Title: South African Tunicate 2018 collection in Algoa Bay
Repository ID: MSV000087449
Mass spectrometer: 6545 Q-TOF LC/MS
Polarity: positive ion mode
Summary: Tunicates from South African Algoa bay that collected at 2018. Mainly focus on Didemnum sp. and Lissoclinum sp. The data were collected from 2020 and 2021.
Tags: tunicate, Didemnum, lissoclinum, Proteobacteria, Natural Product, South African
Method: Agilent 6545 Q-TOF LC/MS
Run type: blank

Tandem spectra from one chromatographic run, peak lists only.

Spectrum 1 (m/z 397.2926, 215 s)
{109.982, 7.6%} {133.084, 9.4%} {177.113, 15.2%} {181.995, 8.9%} {245.227, 10.4%} {294.157, 25.6%} {297.296, 5.2%} {305.110, 8.0%} {313.863, 22.0%} {324.803, 9.3%} {327.155, 5.6%} {335.857, 3.8%} {379.239, 14.6%} {397.293, 100.0%}

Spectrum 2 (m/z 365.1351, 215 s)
{190.133, 60.3%} {203.053, 16.8%} {223.151, 70.9%} {229.101, 17.5%} {230.971, 45.7%} {232.953, 42.2%} {243.096, 10.7%} {247.069, 43.5%} {257.222, 15.5%} {259.115, 13.9%} {279.083, 27.2%} {280.866, 36.6%} {281.200, 40.9%} {295.130, 81.2%} {304.802, 56.5%} {321.216, 23.0%} {327.004, 86.7%} {365.139, 100.0%}

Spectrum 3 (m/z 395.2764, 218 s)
{97.100, 19.1%} {106.027, 24.1%} {108.088, 71.1%} {124.991, 91.9%} {177.162, 100.0%} {188.102, 58.5%} {194.112, 27.1%} {197.130, 20.7%} {278.165, 36.6%} {306.781, 30.1%}

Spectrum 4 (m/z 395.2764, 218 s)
{91.054, 91.2%} {103.042, 100.0%} {105.069, 64.5%} {133.100, 29.5%} {287.784, 12.7%}

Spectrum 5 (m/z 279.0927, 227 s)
{84.081, 22.6%} {119.087, 18.5%} {170.861, 6.3%} {201.049, 65.8%} {202.049, 6.5%} {235.854, 7.9%} {267.123, 10.9%} {279.095, 100.0%}

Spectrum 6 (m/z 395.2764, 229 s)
{57.068, 6.5%} {69.033, 43.7%} {70.065, 26.8%} {97.968, 29.4%} {105.068, 10.1%} {107.084, 43.3%} {114.953, 3.8%} {119.084, 100.0%} {121.046, 16.1%} {131.084, 32.7%} {225.092, 33.9%} {250.026, 10.0%}

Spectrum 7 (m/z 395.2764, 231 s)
{57.069, 9.9%} {85.100, 6.2%} {99.115, 19.5%} {133.086, 10.7%} {198.029, 5.7%} {226.059, 9.1%} {239.088, 12.9%} {308.250, 8.5%} {310.156, 2.8%} {310.187, 10.9%} {349.209, 6.9%} {351.146, 9.0%} {355.164, 4.5%} {355.660, 1.2%} {395.277, 100.0%}

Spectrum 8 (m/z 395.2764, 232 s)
{117.091, 6.6%} {198.975, 10.9%} {232.911, 1.6%} {243.867, 11.2%} {251.121, 7.7%} {268.106, 4.7%} {331.174, 4.2%} {337.136, 11.3%} {343.150, 9.5%} {354.148, 4.4%} {357.997, 6.9%} {395.277, 100.0%}

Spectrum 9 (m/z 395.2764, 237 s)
{83.049, 37.3%} {119.033, 30.9%} {124.989, 29.3%} {141.073, 100.0%} {184.880, 5.2%} {225.107, 29.8%} {233.798, 61.0%} {300.205, 7.2%} {316.191, 37.6%} {379.312, 61.8%}

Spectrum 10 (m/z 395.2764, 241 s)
{57.070, 100.0%} {113.983, 3.9%} {119.097, 9.3%} {124.016, 31.1%} {124.989, 68.0%} {178.821, 16.6%} {184.015, 78.9%} {276.969, 35.1%} {287.865, 24.7%} {295.135, 72.7%} {379.313, 28.3%}

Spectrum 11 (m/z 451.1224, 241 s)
{89.114, 11.5%} {165.089, 28.3%} {308.213, 36.5%} {352.197, 86.3%} {370.191, 51.5%} {387.676, 31.0%} {395.108, 44.5%} {434.967, 8.2%} {445.313, 13.2%} {449.203, 63.1%} {451.117, 100.0%}

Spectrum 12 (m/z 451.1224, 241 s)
{53.036, 44.9%} {100.949, 17.3%} {105.071, 91.8%} {109.101, 62.5%} {175.013, 100.0%} {177.039, 31.1%} {262.957, 18.9%} {263.252, 7.6%} {281.866, 24.1%} {329.799, 58.9%} {334.814, 8.7%} {335.019, 52.9%} {336.201, 20.2%} {345.175, 70.1%} {358.990, 8.7%} {375.149, 17.8%} {393.203, 29.5%} {451.125, 24.6%}

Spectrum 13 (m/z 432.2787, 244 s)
{53.040, 31.4%} {78.986, 100.0%} {105.068, 31.8%} {117.068, 18.5%} {143.087, 56.4%} {184.827, 5.3%} {209.082, 56.8%} {276.102, 27.9%} {282.854, 44.4%} {298.864, 13.2%} {322.034, 13.4%} {337.149, 31.1%}

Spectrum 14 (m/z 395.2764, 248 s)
{61.011, 37.0%} {98.975, 8.8%} {119.085, 100.0%} {120.089, 55.3%} {141.971, 31.4%} {183.974, 31.9%} {185.969, 7.6%} {207.970, 11.2%} {258.850, 27.4%} {258.873, 5.0%} {308.097, 13.7%} {313.125, 24.5%}

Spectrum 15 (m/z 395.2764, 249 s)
{57.070, 59.9%} {76.933, 75.1%} {81.071, 67.2%} {90.045, 35.0%} {91.054, 94.8%} {95.086, 40.1%} {130.074, 100.0%} {160.962, 71.5%} {163.100, 81.5%} {167.060, 26.3%} {188.860, 38.1%} {291.955, 26.8%}

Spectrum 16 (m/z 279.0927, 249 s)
{58.072, 32.8%} {95.087, 24.6%} {149.021, 32.7%} {171.857, 10.8%} {180.825, 19.4%} {185.132, 18.4%} {189.867, 28.9%} {191.083, 9.9%} {201.045, 100.0%} {202.054, 12.5%} {202.163, 9.4%} {211.017, 10.5%} {216.960, 9.4%} {253.788, 23.4%} {279.091, 78.0%}

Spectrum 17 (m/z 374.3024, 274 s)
{98.102, 10.4%} {133.087, 10.6%} {185.968, 7.0%} {189.090, 6.4%} {273.149, 13.4%} {286.271, 9.6%} {299.865, 10.0%} {313.174, 10.7%} {319.131, 26.6%} {337.162, 21.1%} {338.837, 6.7%} {346.201, 1.0%} {357.898, 8.9%} {359.887, 21.5%} {374.303, 100.0%}

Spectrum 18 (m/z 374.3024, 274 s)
{57.069, 100.0%} {107.084, 47.4%} {109.098, 21.0%} {120.042, 4.1%} {201.077, 96.0%} {201.156, 3.0%} {292.202, 10.7%} {292.883, 30.7%} {299.002, 41.4%} {302.181, 25.2%} {311.833, 30.6%} {345.197, 43.3%}

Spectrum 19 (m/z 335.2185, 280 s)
{84.961, 10.9%} {84.987, 0.7%} {85.103, 5.1%} {89.060, 20.7%} {109.099, 13.1%} {196.175, 3.5%} {253.938, 14.2%} {259.999, 8.6%} {281.156, 8.4%} {289.851, 2.3%} {291.195, 1.9%} {293.157, 7.9%} {303.122, 5.6%} {308.878, 3.9%} {317.146, 8.9%} {321.177, 10.7%} {335.218, 100.0%}

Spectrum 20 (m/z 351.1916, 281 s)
{109.099, 58.6%} {112.077, 49.9%} {121.089, 100.0%} {121.137, 2.7%} {169.101, 64.3%} {198.833, 22.4%} {201.161, 93.8%} {232.005, 60.7%} {251.142, 46.9%}

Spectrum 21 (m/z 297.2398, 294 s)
{92.057, 26.6%} {99.090, 100.0%} {99.134, 3.1%} {103.047, 61.8%} {131.083, 23.3%} {132.068, 99.5%} {132.102, 2.4%} {149.954, 38.5%} {151.052, 59.0%} {153.070, 50.0%} {154.889, 32.7%} {156.088, 33.4%} {166.077, 45.1%} {168.090, 37.1%} {169.103, 13.2%} {175.004, 58.4%} {181.101, 49.6%} {187.903, 62.6%}

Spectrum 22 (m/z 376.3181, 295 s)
{89.059, 8.7%} {140.962, 4.4%} {195.120, 1.5%} {209.133, 2.3%} {211.976, 0.8%} {277.178, 2.2%} {293.168, 3.3%} {332.232, 2.5%} {336.150, 0.6%} {336.187, 6.7%} {359.089, 3.2%} {376.317, 100.0%}

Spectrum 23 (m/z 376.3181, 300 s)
{63.018, 16.5%} {87.042, 4.8%} {90.062, 6.9%} {133.087, 3.0%} {286.841, 1.2%} {317.204, 13.3%} {359.219, 9.9%} {376.318, 100.0%}

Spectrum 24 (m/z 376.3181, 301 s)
{57.070, 29.0%} {89.058, 15.5%} {103.949, 1.2%} {167.149, 2.2%} {174.125, 13.6%} {175.141, 2.9%} {185.077, 21.9%} {293.182, 4.0%} {301.141, 23.3%} {321.139, 5.0%} {376.318, 100.0%}

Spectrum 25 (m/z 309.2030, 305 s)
{54.040, 17.6%} {73.047, 19.2%} {146.989, 41.9%} {178.907, 19.9%} {205.098, 40.1%} {215.830, 8.8%} {228.120, 58.7%} {252.111, 100.0%} {266.997, 4.4%}

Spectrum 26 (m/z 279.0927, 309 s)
{69.030, 16.5%} {148.118, 1.9%} {149.130, 10.9%} {173.873, 14.2%} {181.099, 2.6%} {201.043, 8.3%} {201.205, 3.3%} {201.250, 0.7%} {219.056, 2.0%} {222.126, 3.5%} {244.885, 7.8%} {253.154, 5.0%} {279.090, 100.0%}

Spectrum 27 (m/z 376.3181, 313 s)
{71.084, 53.3%} {95.085, 100.0%} {179.085, 73.8%} {191.121, 29.5%} {271.131, 8.6%} {293.202, 64.3%}

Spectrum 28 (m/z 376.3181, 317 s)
{57.069, 100.0%} {113.937, 46.6%} {135.055, 37.7%} {172.858, 28.7%} {185.973, 28.9%} {207.113, 48.6%} {207.144, 4.0%} {275.180, 6.4%} {275.722, 7.2%} {289.792, 23.2%} {321.164, 17.3%}

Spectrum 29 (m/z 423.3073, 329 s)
{57.070, 9.8%} {59.050, 11.4%} {133.084, 16.5%} {137.057, 4.6%} {174.124, 16.9%} {264.088, 11.7%} {264.918, 3.7%} {307.189, 7.2%} {314.344, 3.8%} {371.295, 2.3%} {405.111, 9.4%} {416.087, 1.8%} {423.307, 100.0%}

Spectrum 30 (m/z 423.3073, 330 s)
{121.053, 1.4%} {133.088, 11.0%} {170.215, 3.3%} {175.097, 9.5%} {235.178, 6.5%} {239.149, 3.9%} {279.240, 2.9%} {332.213, 5.9%} {339.138, 1.9%} {363.131, 7.1%} {367.807, 1.2%} {382.186, 5.4%} {382.215, 7.9%} {409.676, 2.2%} {423.307, 100.0%}

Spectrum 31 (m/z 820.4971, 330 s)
{133.083, 100.0%} {177.110, 19.4%} {178.116, 58.6%} {185.075, 49.5%} {332.176, 24.6%} {567.327, 37.3%} {569.028, 14.3%} {597.357, 13.8%} {619.914, 25.7%} {655.386, 40.7%} {672.341, 15.6%} {682.392, 22.2%} {699.401, 39.0%} {716.394, 34.3%} {738.420, 28.6%} {803.461, 60.2%} {804.573, 16.3%} {820.490, 36.1%}

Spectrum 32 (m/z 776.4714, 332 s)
{89.060, 76.8%} {105.071, 40.6%} {133.086, 68.8%} {174.124, 26.1%} {175.099, 22.3%} {265.166, 45.6%} {309.186, 25.9%} {329.197, 27.4%} {373.213, 22.5%} {417.239, 27.3%} {477.275, 35.6%} {551.313, 27.8%} {594.890, 30.7%} {655.381, 46.1%} {656.386, 58.7%} {759.453, 33.9%} {761.456, 29.6%} {776.471, 100.0%}

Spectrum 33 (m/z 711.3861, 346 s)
{59.049, 3.3%} {175.095, 2.6%} {305.230, 0.7%} {320.292, 0.9%} {582.513, 4.4%} {598.489, 0.9%} {613.346, 0.6%} {671.020, 0.7%} {711.385, 100.0%}

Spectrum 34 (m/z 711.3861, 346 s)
{73.065, 4.5%} {102.067, 10.0%} {147.100, 2.7%} {171.135, 5.7%} {181.087, 1.2%} {184.071, 5.5%} {223.002, 2.1%} {261.134, 2.9%} {406.180, 3.4%} {437.196, 5.5%} {616.913, 1.2%} {616.948, 0.8%} {711.386, 100.0%}

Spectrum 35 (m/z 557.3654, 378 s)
{57.070, 100.0%} {70.064, 38.0%} {99.042, 33.2%} {125.058, 14.0%} {313.950, 28.2%} {313.981, 2.0%} {369.290, 4.8%}

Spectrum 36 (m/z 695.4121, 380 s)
{89.059, 12.8%} {177.108, 13.8%} {184.074, 13.1%} {199.123, 17.9%} {221.140, 17.5%} {252.164, 10.9%} {271.148, 5.4%} {365.120, 4.8%} {525.360, 6.7%} {526.295, 4.8%} {534.966, 5.8%} {612.898, 9.5%} {617.877, 4.7%} {670.897, 5.3%} {673.688, 4.3%} {679.398, 9.6%} {688.969, 14.4%} {695.409, 100.0%}

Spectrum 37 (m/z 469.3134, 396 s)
{59.048, 31.2%} {124.996, 45.7%} {197.059, 61.3%} {213.159, 18.4%} {249.999, 17.0%} {306.848, 5.9%} {386.807, 26.9%} {469.307, 100.0%}

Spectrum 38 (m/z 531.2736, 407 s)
{119.085, 100.0%} {120.088, 11.7%} {133.065, 14.1%} {144.090, 2.5%} {174.127, 2.6%} {261.112, 2.3%} {398.861, 2.3%} {531.276, 4.6%}

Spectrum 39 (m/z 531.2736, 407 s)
{91.053, 3.8%} {119.085, 100.0%} {120.088, 11.8%} {133.064, 12.0%} {134.068, 2.7%}

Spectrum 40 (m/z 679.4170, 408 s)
{73.027, 21.9%} {79.053, 93.5%} {103.039, 83.1%} {119.083, 98.3%} {125.000, 36.3%} {148.974, 29.3%} {184.073, 30.1%} {205.952, 35.0%} {215.085, 8.9%} {219.174, 96.6%} {248.933, 25.4%} {335.220, 10.6%} {543.240, 3.7%} {561.844, 3.4%} {633.902, 12.9%} {659.074, 9.7%} {674.927, 100.0%}

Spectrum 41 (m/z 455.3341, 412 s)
{57.071, 90.0%} {59.048, 12.9%} {93.068, 34.3%} {97.903, 16.8%} {174.125, 47.4%} {212.234, 78.8%} {233.007, 48.4%} {256.219, 36.7%} {277.803, 42.8%} {284.265, 6.3%} {347.009, 48.4%} {370.940, 43.9%} {455.331, 100.0%}

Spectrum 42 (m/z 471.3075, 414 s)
{89.059, 100.0%} {101.057, 31.3%} {106.064, 10.3%} {111.068, 71.8%} {133.084, 95.5%} {136.075, 20.7%} {154.928, 32.4%} {177.944, 61.6%} {208.958, 18.6%} {326.096, 27.1%} {371.241, 67.7%} {385.251, 44.7%}

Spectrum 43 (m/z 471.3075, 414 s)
{59.061, 55.4%} {208.095, 100.0%} {279.090, 28.7%} {413.802, 37.8%} {413.921, 27.8%} {471.304, 52.8%}

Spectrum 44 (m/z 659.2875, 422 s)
{60.044, 0.5%} {659.287, 100.0%}

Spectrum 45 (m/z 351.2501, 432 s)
{73.048, 81.2%} {95.048, 9.9%} {134.031, 29.0%} {158.994, 25.1%} {198.964, 33.2%} {255.152, 47.2%} {266.999, 71.3%} {273.039, 1.9%} {335.198, 26.3%} {351.249, 100.0%}

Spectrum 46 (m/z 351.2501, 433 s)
{73.045, 100.0%} {147.063, 18.9%} {192.075, 23.8%} {222.104, 46.9%} {222.135, 2.2%} {325.143, 16.0%}

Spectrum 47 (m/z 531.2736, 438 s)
{89.059, 2.6%} {103.037, 9.9%} {107.084, 3.3%} {119.085, 100.0%} {120.089, 13.6%} {133.063, 13.0%} {133.083, 6.2%} {175.094, 3.3%} {194.131, 2.8%} {217.119, 2.1%} {221.137, 2.7%} {231.103, 2.9%} {235.145, 5.5%} {397.211, 3.9%} {467.209, 6.7%} {470.827, 2.1%} {487.232, 4.0%} {514.182, 3.6%}

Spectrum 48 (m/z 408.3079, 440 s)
{81.018, 100.0%} {94.025, 13.7%} {103.037, 3.4%} {109.048, 4.3%} {122.058, 16.5%} {137.081, 6.8%} {164.101, 4.1%} {178.117, 3.6%} {179.123, 4.5%} {192.135, 12.3%} {205.139, 3.6%} {206.152, 8.2%} {221.112, 6.5%} {221.183, 6.7%} {250.177, 52.8%} {310.153, 8.1%} {354.067, 2.8%} {366.247, 3.6%}

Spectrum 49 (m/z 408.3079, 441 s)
{81.018, 100.0%} {94.026, 15.7%} {108.041, 8.3%} {133.088, 7.2%} {137.081, 4.1%} {150.086, 6.6%} {164.104, 8.0%} {165.114, 11.1%} {178.116, 8.0%} {192.132, 6.9%} {206.152, 5.4%} {250.177, 59.1%} {270.239, 4.9%} {311.879, 6.6%} {362.301, 3.7%} {363.839, 4.7%} {391.325, 4.4%} {393.280, 4.5%}

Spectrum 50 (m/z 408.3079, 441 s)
{55.052, 64.1%} {73.028, 47.5%} {123.046, 30.7%} {130.082, 8.4%} {133.064, 100.0%} {153.045, 33.4%} {178.078, 6.6%} {186.045, 37.1%} {242.188, 21.4%} {268.191, 34.6%} {299.978, 29.4%} {310.174, 36.6%} {337.860, 17.1%}

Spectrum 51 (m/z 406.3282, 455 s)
{64.976, 6.9%} {89.059, 24.2%} {101.058, 17.3%} {168.148, 12.9%} {250.175, 3.9%} {251.178, 19.9%} {258.198, 33.5%} {313.178, 49.2%} {342.841, 26.8%} {345.168, 9.4%} {360.323, 96.0%} {360.757, 2.9%} {361.323, 73.9%} {362.332, 10.7%} {373.306, 16.2%} {390.122, 29.1%} {406.333, 100.0%}

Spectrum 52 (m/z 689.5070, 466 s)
{73.046, 8.6%} {89.056, 5.3%} {123.080, 3.4%} {136.036, 8.1%} {151.110, 6.9%} {172.116, 2.8%} {267.003, 3.0%} {267.037, 4.8%} {330.270, 3.1%} {362.336, 4.8%} {389.272, 4.1%} {390.277, 3.5%} {403.293, 100.0%} {404.296, 21.5%} {405.293, 5.5%} {511.357, 3.9%} {672.480, 5.7%} {689.502, 36.0%}

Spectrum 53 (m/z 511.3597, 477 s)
{57.071, 5.1%} {94.066, 16.6%} {95.084, 21.4%} {100.113, 12.1%} {106.084, 14.9%} {207.089, 15.2%} {256.263, 70.1%} {268.267, 20.6%} {270.278, 12.3%} {274.276, 19.9%} {283.266, 34.1%} {284.263, 28.2%} {300.270, 26.8%} {325.977, 14.3%} {395.310, 15.4%} {429.170, 23.4%} {469.254, 10.9%} {511.361, 100.0%}

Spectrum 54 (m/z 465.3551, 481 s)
{89.061, 3.5%} {133.082, 7.6%} {144.065, 3.2%} {172.083, 2.7%} {177.111, 6.2%} {204.949, 3.6%} {207.955, 3.1%} {217.010, 7.5%} {252.984, 4.3%} {283.866, 2.7%} {310.310, 3.6%} {337.236, 17.2%} {338.237, 6.8%} {378.184, 2.8%} {383.905, 3.6%} {391.213, 4.6%} {410.172, 2.8%} {465.354, 100.0%}

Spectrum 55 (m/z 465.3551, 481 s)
{62.981, 71.3%} {89.058, 100.0%} {95.011, 17.7%} {100.906, 28.6%} {123.081, 80.9%} {158.093, 43.7%} {163.011, 37.8%} {181.817, 19.3%} {192.980, 16.2%} {195.092, 20.0%} {202.939, 10.1%} {239.959, 50.4%} {250.971, 12.3%} {279.956, 23.3%} {314.948, 22.9%} {326.963, 58.6%} {354.320, 29.1%} {370.934, 58.6%}

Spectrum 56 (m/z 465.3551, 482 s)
{60.056, 44.6%} {95.084, 100.0%} {95.106, 3.1%} {170.083, 37.6%} {175.942, 16.3%} {242.212, 34.5%} {255.138, 35.8%} {255.851, 24.1%} {275.959, 19.1%} {319.133, 62.4%} {337.234, 27.1%} {353.691, 11.8%} {378.176, 48.6%} {383.890, 32.5%} {388.909, 36.1%}

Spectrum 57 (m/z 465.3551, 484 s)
{70.064, 19.4%} {71.083, 16.1%} {81.069, 43.7%} {85.099, 24.8%} {174.131, 9.0%} {178.942, 42.7%} {180.822, 25.6%} {212.235, 100.0%} {263.269, 27.3%} {283.871, 31.2%} {337.236, 49.2%} {353.233, 31.5%} {423.714, 4.2%}

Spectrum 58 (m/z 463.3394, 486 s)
{55.054, 21.9%} {67.052, 74.2%} {73.046, 80.1%} {81.068, 40.3%} {149.024, 24.4%} {161.182, 10.4%} {172.946, 100.0%} {173.952, 46.8%} {178.940, 57.2%} {212.141, 23.6%} {297.941, 18.5%} {312.952, 31.0%} {313.962, 21.1%} {366.855, 4.5%}

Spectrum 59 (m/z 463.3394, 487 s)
{337.234, 3.1%} {338.238, 0.6%} {351.215, 1.9%} {463.340, 100.0%}

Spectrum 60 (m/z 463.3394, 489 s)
{55.056, 25.0%} {58.042, 100.0%} {75.042, 84.0%} {91.054, 46.6%} {97.074, 92.9%} {176.939, 27.4%} {267.986, 3.9%} {304.963, 20.2%} {386.919, 43.1%} {389.923, 40.5%} {436.390, 17.4%}

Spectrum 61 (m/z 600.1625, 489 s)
{57.070, 4.7%} {73.047, 100.0%} {74.049, 7.3%} {147.065, 6.8%} {207.031, 13.9%} {209.026, 8.9%} {266.999, 44.4%} {267.999, 13.9%} {268.996, 7.9%} {281.050, 16.4%} {282.051, 6.7%} {283.047, 6.5%} {324.988, 7.9%} {341.019, 5.4%} {342.018, 9.1%} {343.015, 6.0%} {355.071, 11.6%} {356.067, 8.2%}

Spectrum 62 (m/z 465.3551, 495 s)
{55.018, 81.1%} {81.055, 84.6%} {84.082, 57.9%} {98.906, 48.0%} {98.971, 54.0%} {101.912, 41.3%} {121.099, 29.3%} {176.060, 65.0%} {190.157, 35.6%} {201.146, 49.3%} {202.952, 100.0%} {204.944, 21.8%} {277.965, 20.3%} {281.009, 19.8%} {286.247, 25.1%} {312.160, 52.5%} {338.283, 40.3%} {410.378, 26.4%}

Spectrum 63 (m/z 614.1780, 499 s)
{73.047, 100.0%} {74.048, 9.3%} {207.033, 14.6%} {208.032, 8.0%} {209.028, 8.1%} {209.048, 5.8%} {223.064, 13.0%} {266.999, 49.0%} {267.998, 18.5%} {268.997, 14.8%} {281.051, 41.5%} {282.053, 9.9%} {283.047, 6.6%} {341.018, 16.0%} {342.014, 9.9%} {343.011, 5.8%} {355.068, 17.3%} {356.072, 11.3%}

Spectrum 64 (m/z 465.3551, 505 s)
{57.036, 66.7%} {69.032, 60.3%} {73.027, 85.6%} {95.084, 100.0%} {107.084, 38.6%} {148.110, 37.9%} {163.015, 45.6%} {163.145, 64.9%} {176.940, 34.8%} {186.147, 85.7%} {203.940, 24.5%} {266.852, 39.6%} {298.163, 31.4%} {321.176, 33.7%} {323.238, 71.8%} {337.234, 36.0%} {452.855, 68.7%} {461.950, 61.3%}

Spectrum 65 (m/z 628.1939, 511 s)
{147.064, 6.6%} {149.046, 9.5%} {223.062, 40.6%} {224.064, 9.2%} {281.049, 12.8%} {297.082, 21.1%} {298.083, 14.2%} {355.070, 100.0%} {356.068, 34.9%} {357.070, 27.6%} {371.101, 59.9%} {372.100, 35.4%} {373.100, 20.2%} {374.098, 8.4%} {429.088, 19.6%} {430.089, 12.8%} {445.118, 9.5%} {447.119, 13.0%}

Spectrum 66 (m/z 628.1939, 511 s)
{73.047, 100.0%} {74.049, 9.2%} {147.064, 8.4%} {149.043, 6.1%} {207.031, 18.4%} {208.032, 5.7%} {223.062, 27.6%} {224.064, 6.0%} {266.999, 47.1%} {267.998, 10.8%} {268.996, 22.0%} {281.051, 28.4%} {282.051, 12.4%} {341.021, 7.0%} {342.019, 6.7%} {355.069, 24.2%} {356.070, 6.5%} {357.066, 9.0%}

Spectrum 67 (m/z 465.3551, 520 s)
{71.048, 2.6%} {71.085, 50.5%} {93.068, 79.6%} {94.066, 47.1%} {123.115, 21.9%} {155.084, 33.8%} {175.132, 14.5%} {205.960, 10.5%} {207.089, 27.1%} {212.236, 30.2%} {216.951, 100.0%} {232.960, 19.5%} {235.128, 97.1%} {237.029, 42.0%} {353.231, 38.5%} {386.930, 60.3%} {394.396, 17.2%} {408.825, 42.7%}

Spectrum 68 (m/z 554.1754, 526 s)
{73.047, 8.7%} {89.059, 5.9%} {147.064, 19.1%} {221.085, 5.5%} {223.063, 7.6%} {237.078, 100.0%} {238.079, 21.8%} {239.074, 7.8%} {281.051, 77.9%} {282.051, 16.2%} {283.047, 20.2%} {341.018, 14.1%} {355.070, 45.3%} {356.070, 20.5%} {357.068, 15.6%} {358.074, 7.4%} {415.039, 9.0%} {505.104, 6.5%}

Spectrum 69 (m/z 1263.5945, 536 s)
{643.292, 100.0%} {644.294, 30.2%} {645.295, 3.3%} {1263.594, 88.8%}

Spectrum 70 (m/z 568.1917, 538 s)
{73.047, 100.0%} {75.044, 9.6%} {147.065, 28.0%} {207.032, 33.1%} {208.031, 8.8%} {223.063, 10.0%} {224.065, 9.1%} {237.079, 92.8%} {238.079, 21.0%} {239.078, 12.8%} {266.999, 44.6%} {268.000, 12.6%} {268.998, 9.4%} {281.051, 69.7%} {282.052, 24.1%} {283.048, 20.1%} {326.964, 10.8%} {355.070, 10.1%}

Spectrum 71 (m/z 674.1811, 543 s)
{73.048, 9.9%} {223.062, 12.2%} {281.051, 37.6%} {282.053, 10.7%} {341.017, 33.0%} {341.052, 13.7%} {342.016, 10.1%} {355.069, 100.0%} {356.070, 43.7%} {357.066, 24.4%} {371.097, 6.8%} {415.072, 8.1%} {416.035, 8.1%} {416.073, 6.6%} {429.089, 70.3%} {430.088, 36.3%} {431.085, 25.0%} {432.085, 7.6%}

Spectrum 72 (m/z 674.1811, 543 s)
{73.046, 100.0%} {74.048, 10.6%} {147.066, 16.9%} {148.065, 11.5%} {207.031, 15.8%} {209.048, 8.8%} {223.062, 17.1%} {266.998, 69.8%} {268.000, 25.9%} {268.994, 6.7%} {281.050, 42.8%} {282.051, 10.5%} {283.047, 6.4%} {341.017, 58.0%} {342.018, 24.2%} {343.015, 10.7%} {355.070, 34.8%} {356.071, 19.6%}

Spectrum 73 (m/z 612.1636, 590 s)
{59.049, 5.8%} {73.046, 49.8%} {74.048, 5.4%} {89.058, 10.3%} {207.031, 63.3%} {209.031, 5.2%} {223.063, 41.8%} {224.065, 12.6%} {225.061, 4.7%} {266.999, 24.9%} {268.997, 5.6%} {281.051, 100.0%} {282.051, 14.7%} {283.050, 10.2%} {284.048, 8.5%} {311.290, 4.7%} {355.068, 18.3%} {356.071, 4.6%}

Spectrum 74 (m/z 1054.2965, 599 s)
{207.030, 8.6%} {221.084, 38.1%} {281.051, 53.4%} {282.054, 7.0%} {295.102, 20.3%} {355.069, 100.0%} {356.068, 28.0%} {357.069, 13.2%} {369.124, 14.1%} {429.088, 51.8%} {430.088, 16.2%} {431.088, 10.8%} {503.106, 44.8%} {504.109, 17.7%} {505.109, 7.9%} {577.125, 11.3%} {578.124, 12.5%} {1054.293, 85.6%}
